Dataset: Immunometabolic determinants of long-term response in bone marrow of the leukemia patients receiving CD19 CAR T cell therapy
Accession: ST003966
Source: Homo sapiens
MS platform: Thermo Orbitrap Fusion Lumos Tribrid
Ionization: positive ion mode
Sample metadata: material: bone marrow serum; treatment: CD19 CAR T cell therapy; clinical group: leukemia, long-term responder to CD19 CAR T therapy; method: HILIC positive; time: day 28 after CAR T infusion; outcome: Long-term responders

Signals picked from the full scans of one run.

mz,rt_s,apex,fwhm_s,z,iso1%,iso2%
315.0542,528,2.0e5,5,-,-,-
147.0029,529,1.1e6,5,1,6,-
402.9602,529,5.3e5,4,1,11,-
216.9849,529,4.2e5,5,-,-,-
122.0812,529,4.2e5,20,-,-,-
271.0166,529,4.1e5,4,-,-,-
190.9928,529,2.7e5,4,-,-,-
168.9848,529,2.6e5,6,-,-,-
103.0130,529,2.4e5,5,-,-,-
126.1365,529,1.4e6,12,-,-,-
118.0863,529,9.3e5,22,1,6,-
80.1310,529,9.3e5,2,-,-,-
286.1400,529,4.9e5,8,1,13,-
194.1175,529,3.9e5,53,-,-,-
132.0768,529,3.0e5,6,-,-,-
227.1140,529,2.7e5,9,-,-,-
144.9822,529,2.5e5,24,-,-,-
292.9988,529,2.5e5,4,-,-,-
197.9808,529,2.1e5,3,-,-,-
380.9782,529,2.0e5,4,-,-,-
358.9963,529,1.9e5,4,-,-,-
106.0862,530,1.0e6,26,-,-,-
294.1010,530,3.8e5,2,-,-,-
288.1920,530,3.1e5,3,1,15,-
159.1492,530,3.1e5,6,-,-,-
296.2423,531,1.2e6,3,1,13,-
318.2242,531,2.2e5,4,-,-,-
189.0690,532,1.6e5,37,-,-,-
140.0019,532,1.4e6,22,-,-,-
139.9879,532,5.6e5,8,-,-,-
239.0140,533,3.7e5,4,-,-,-
175.0534,533,2.1e5,39,-,-,-
233.1133,533,1.6e5,3,-,-,-
133.0608,534,1.2e6,3,-,-,-
251.0697,534,1.8e5,2,-,-,-
180.0867,534,1.6e5,3,-,-,-
262.1287,534,1.4e6,2,1,11,-
282.2265,534,5.9e5,4,-,-,-
248.1130,534,5.2e5,3,-,-,-
222.0796,534,4.2e5,2,-,-,-
286.0334,534,3.0e5,20,-,-,-
255.0647,534,2.2e5,2,-,-,-
287.2443,535,2.9e5,5,-,-,-
290.1348,535,2.7e5,2,-,-,-
227.0338,535,2.6e5,6,-,-,-
261.1446,535,2.2e5,2,-,-,-
312.1161,535,1.8e5,4,-,-,-
274.1875,536,1.4e6,3,1,9,-
124.0869,536,8.6e5,20,1,7,-
108.0555,536,5.9e5,3,-,-,-
439.1423,536,2.9e5,2,-,-,-
83.0603,536,1.7e6,13,1,7,-
361.0594,536,1.6e6,3,-,-,-
383.0414,536,7.7e5,2,-,-,-
333.0607,536,7.3e5,3,-,-,-
339.0774,536,6.9e5,3,-,-,-
175.0713,536,6.2e5,3,-,-,-
214.0062,536,6.2e5,3,-,-,-
351.0333,536,5.6e5,3,-,-,-
373.0151,536,5.3e5,3,-,-,-
355.0423,536,3.5e5,3,-,-,-
82.0525,536,2.8e5,14,-,-,-
353.0289,536,2.7e5,2,-,-,-
169.0583,536,2.3e5,3,-,-,-
264.0014,536,1.8e5,5,-,-,-
394.9971,536,1.6e5,3,-,-,-
359.0496,537,9.9e5,3,1,10,37
381.0315,537,7.2e5,3,-,-,-
157.0737,537,6.8e5,11,-,-,-
93.0447,537,5.2e5,11,-,-,-
80.0494,537,3.3e5,3,-,-,-
85.0283,537,2.9e5,3,-,-,-
383.0269,537,2.7e5,3,-,-,-
131.0338,537,2.5e5,2,-,-,-
178.2876,537,2.1e5,4,-,-,-
111.0682,537,1.8e5,6,-,-,-
79.0416,537,1.8e5,2,-,-,-
106.0862,538,9.8e5,10,-,-,-
81.0447,538,6.5e5,27,-,-,-
95.0603,538,6.4e5,16,-,-,-
308.0913,538,4.7e5,2,-,-,-
330.0730,538,2.5e5,2,-,-,-
260.1241,538,2.5e5,6,-,-,-
720.7677,538,2.2e5,2,-,-,-
241.0490,538,1.6e5,2,-,-,-
126.1364,538,1.3e6,6,-,-,-
144.0655,539,4.6e5,3,-,-,-
418.1933,539,4.5e5,3,-,-,-
440.1749,539,3.7e5,2,-,-,-
238.0920,539,3.0e5,3,-,-,-
110.0749,539,2.3e5,9,-,-,-
260.0740,539,2.2e5,2,-,-,-
108.0555,539,9.4e5,3,-,-,-
104.9922,539,9.1e5,3,-,-,-
158.1286,539,4.5e5,6,-,-,-
204.1473,539,2.6e5,6,-,-,-
225.1324,539,2.5e5,6,-,-,-
275.0158,539,1.6e5,16,-,-,-
140.0019,540,1.2e6,8,1,5,-
200.0406,540,1.1e6,8,1,7,-
192.0743,540,1.6e5,12,-,-,-
293.9997,540,7.4e5,12,-,-,-
186.9954,540,3.5e5,10,-,-,-
389.0479,540,2.6e5,7,-,-,-
112.0586,540,2.2e5,15,-,-,-
178.2898,540,1.6e5,6,-,-,-
176.0666,541,1.1e6,3,-,-,-
241.0795,541,9.7e5,2,-,-,-
367.0658,541,4.4e5,10,1,13,41
263.0615,541,4.0e5,2,-,-,-
276.0105,541,2.8e5,13,-,-,-
295.9951,541,2.7e5,12,-,-,-
216.1456,541,2.5e5,3,-,-,-
319.9996,541,2.2e5,6,-,-,-
262.9816,541,1.9e5,6,-,-,-
331.2089,542,2.8e5,3,-,-,-
164.9299,542,2.1e5,8,-,-,-
125.1073,542,7.2e5,9,-,-,-
260.1970,542,5.2e5,3,-,-,-
331.9553,542,2.5e5,9,-,-,-
142.9481,543,5.4e5,9,-,-,-
309.9735,543,3.5e5,9,-,-,-
156.0685,543,2.8e5,4,-,-,-
88.0393,543,2.8e5,5,-,-,-
324.0456,543,2.8e5,3,-,-,-
99.0553,543,1.8e5,22,-,-,-
347.0293,543,1.6e5,3,-,-,-
355.0113,543,1.4e6,3,-,-,-
357.0083,543,7.7e5,3,1,19,66
178.0087,543,7.7e5,4,-,-,-
156.0844,543,4.6e5,7,-,-,-
345.0339,543,3.7e5,3,-,-,-
171.1492,543,3.6e5,9,1,15,-
367.0158,543,3.4e5,3,-,-,-
297.9676,543,3.4e5,3,-,-,-
284.0531,543,3.1e5,3,-,-,-
376.9932,543,3.1e5,3,-,-,-
156.0871,543,2.0e5,10,-,-,-
116.0342,543,1.7e5,4,-,-,-
378.9901,543,1.6e5,3,-,-,-
100.0757,543,1.6e5,8,-,-,-
130.0861,544,3.0e5,2,-,-,-
351.1584,544,2.0e5,4,-,-,-
170.1288,545,3.5e5,4,-,-,-
276.1191,545,2.3e5,5,-,-,-
210.1213,545,1.5e6,4,1,8,-
249.1082,545,1.0e6,2,-,-,-
130.0862,545,9.2e5,2,-,-,-
346.0093,545,4.9e5,5,1,11,-
171.1128,545,2.8e5,3,-,-,-
271.0901,545,2.5e5,2,-,-,-
156.0694,545,2.0e5,8,-,-,-
232.1033,545,1.8e5,3,-,-,-
603.7908,546,1.8e6,2,2,74,-
108.0556,546,1.3e6,10,-,-,-
173.0785,546,5.8e5,36,-,-,-
140.1182,546,3.0e5,4,-,-,-
350.0155,546,2.4e5,3,-,-,-
250.1779,546,1.9e5,7,-,-,-
190.0822,546,1.9e5,3,-,-,-
266.1729,546,1.7e5,7,-,-,-
260.1606,547,9.6e5,3,-,-,-
156.1131,547,4.8e5,3,-,-,-
157.0971,547,3.1e5,4,-,-,-
632.3024,547,2.0e5,2,-,-,-
410.2125,547,1.9e5,3,-,-,-
139.0866,547,1.6e5,4,-,-,-
139.9879,548,5.6e5,15,-,-,-
118.0862,548,5.3e5,3,-,-,-
228.0198,548,2.4e5,34,-,-,-
231.0977,548,1.7e5,4,-,-,-
527.1580,548,1.4e6,4,1,22,-
126.1365,548,1.3e6,12,-,-,-
522.2025,548,1.0e6,4,1,19,-
357.2496,548,8.9e5,3,1,19,-
116.0706,548,6.4e5,12,-,-,-
125.1073,548,5.6e5,6,-,-,-
246.1813,548,5.6e5,3,-,-,-
308.0911,548,5.6e5,3,-,-,-
106.0863,548,4.8e5,4,-,-,-
268.1028,548,4.2e5,2,-,-,-
196.1057,548,3.7e5,3,-,-,-
252.0198,548,2.9e5,44,-,-,-
85.0284,548,2.0e5,4,-,-,-
325.1131,548,1.9e5,4,-,-,-
327.0791,548,1.8e5,3,-,-,-
266.1387,548,1.7e5,27,-,-,-
274.0922,548,1.6e5,2,-,-,-
97.0284,548,1.6e5,3,-,-,-
227.0640,549,5.2e5,2,-,-,-
246.1449,549,4.1e5,3,-,-,-
249.0459,549,2.1e5,2,-,-,-
261.1084,549,2.0e5,8,-,-,-
226.1803,549,1.7e5,17,-,-,-
189.1598,549,1.7e6,6,1,8,-
130.0862,549,1.4e6,3,-,-,-
243.0976,549,2.6e5,8,-,-,-
336.1403,549,2.3e5,3,-,-,-
358.1221,549,2.1e5,2,-,-,-
251.0697,550,2.3e5,3,-,-,-
